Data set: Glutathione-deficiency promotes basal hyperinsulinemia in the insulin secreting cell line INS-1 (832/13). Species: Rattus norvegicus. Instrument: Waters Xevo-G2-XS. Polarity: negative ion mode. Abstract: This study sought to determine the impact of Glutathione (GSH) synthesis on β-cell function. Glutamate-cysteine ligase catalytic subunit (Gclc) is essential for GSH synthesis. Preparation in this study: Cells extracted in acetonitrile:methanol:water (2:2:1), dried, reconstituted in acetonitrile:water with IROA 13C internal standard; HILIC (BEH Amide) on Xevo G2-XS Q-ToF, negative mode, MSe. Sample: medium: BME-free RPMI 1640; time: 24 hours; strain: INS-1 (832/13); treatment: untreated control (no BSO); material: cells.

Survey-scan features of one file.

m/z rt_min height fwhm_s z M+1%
784.347 7.55 6.2e3 3 1 37
421.146 7.55 4.1e4 2 1 21
243.064 7.55 2.4e4 2 - -
244.048 7.55 1.5e4 2 - -
438.019 7.55 1.4e4 2 1 17
423.128 7.55 6.6e3 4 - -
540.052 7.55 6.0e3 9 1 21
244.045 7.56 1.4e4 2 - -
405.116 7.56 1.3e4 2 1 21
601.295 7.56 1.2e4 3 1 28
423.123 7.56 7.4e3 2 - -
302.064 7.56 6.4e4 4 1 9
751.331 7.57 1.4e4 3 2 71
424.138 7.57 9.4e3 4 - -
318.093 7.57 7.2e3 6 - -
191.270 7.59 4.9e4 11 - -
112.011 7.59 1.2e4 11 - -
304.078 7.60 5.6e4 3 1 10
286.068 7.60 5.6e4 3 - -
406.991 7.60 1.7e4 3 - -
229.044 7.60 1.3e4 4 - -
338.065 7.60 1.2e4 3 1 15
402.048 7.60 7.4e3 2 - -
287.066 7.60 6.4e3 3 - -
271.104 7.60 5.7e3 2 - -
337.039 7.60 9.0e3 6 - -
193.024 7.61 1.9e4 12 - -
129.018 7.61 1.5e4 11 - -
130.997 7.61 6.2e3 10 - -
295.990 7.61 5.8e3 10 - -
294.993 7.61 3.1e4 11 - -
296.982 7.61 1.4e4 8 1 7
518.985 7.61 1.1e4 6 1 15
87.007 7.61 6.1e3 11 - -
581.133 7.62 2.3e4 3 1 22
435.053 7.62 5.9e3 9 - -
372.967 7.62 5.9e3 4 - -
441.033 7.63 1.4e4 4 - -
308.977 7.63 1.1e4 4 - -
403.361 7.64 3.7e4 3 - -
384.985 7.64 3.5e4 3 - -
152.985 7.64 1.5e4 3 - -
665.293 7.64 1.0e4 3 2 69
404.309 7.64 6.5e3 3 - -
218.945 7.64 1.7e4 3 - -
424.973 7.64 9.8e3 3 - -
444.951 7.64 7.2e3 3 1 13
372.971 7.64 6.3e3 8 - -
323.028 7.64 5.7e3 8 - -
568.144 7.65 8.4e3 6 1 25
586.102 7.65 8.1e3 6 1 26
604.104 7.65 6.0e3 3 1 27
596.124 7.65 5.8e3 2 - -
511.071 7.66 4.2e4 2 2 37
511.571 7.66 1.5e4 3 2 49
255.232 7.66 7.2e3 10 1 17
1023.158 7.66 7.0e3 2 1 38
667.575 7.67 1.2e4 2 1 26
707.819 7.67 8.3e3 6 2 87
659.152 7.67 7.9e3 3 1 27
668.325 7.67 7.2e3 3 - -
667.823 7.68 2.0e4 2 1 7
668.075 7.68 1.7e4 2 - -
620.053 7.68 4.8e4 2 1 17
728.176 7.68 4.3e4 4 1 27
624.126 7.69 6.8e3 4 - -
489.991 7.69 2.6e4 3 1 12
609.080 7.69 2.4e4 7 1 24
236.901 7.69 1.2e4 5 - -
1008.483 7.70 2.1e4 2 2 108
1059.183 7.70 5.9e3 2 3 167
913.916 7.70 2.5e4 3 2 97
401.014 7.70 1.7e4 5 1 13
236.904 7.70 1.3e4 3 - -
340.020 7.70 1.2e4 3 1 19
762.365 7.70 9.4e3 3 1 40
254.911 7.71 6.3e3 8 - -
336.060 7.71 5.7e3 3 - -
640.139 7.71 8.5e4 3 1 18
629.146 7.71 2.8e4 2 1 21
234.914 7.71 2.1e4 7 - -
417.015 7.71 9.3e3 2 2 28
347.114 7.71 7.0e3 3 - -
491.094 7.71 6.8e3 2 1 26
730.180 7.71 5.6e3 2 - -
604.071 7.72 7.6e4 2 1 15
574.094 7.72 1.1e4 2 1 28
693.152 7.72 9.8e3 3 1 33
296.869 7.72 6.8e3 8 - -
767.145 7.72 5.6e3 3 1 33
294.082 7.73 2.9e4 5 - -
738.249 7.73 1.7e4 2 1 33
625.222 7.73 1.6e4 1 1 25
611.207 7.73 9.8e3 2 - -
1023.988 7.73 8.5e3 3 2 97
1084.009 7.73 6.1e3 2 - -
508.176 7.73 5.7e3 2 - -
714.669 7.73 2.2e4 2 3 109
387.046 7.73 2.0e4 18 - -
606.074 7.74 4.2e4 13 1 18
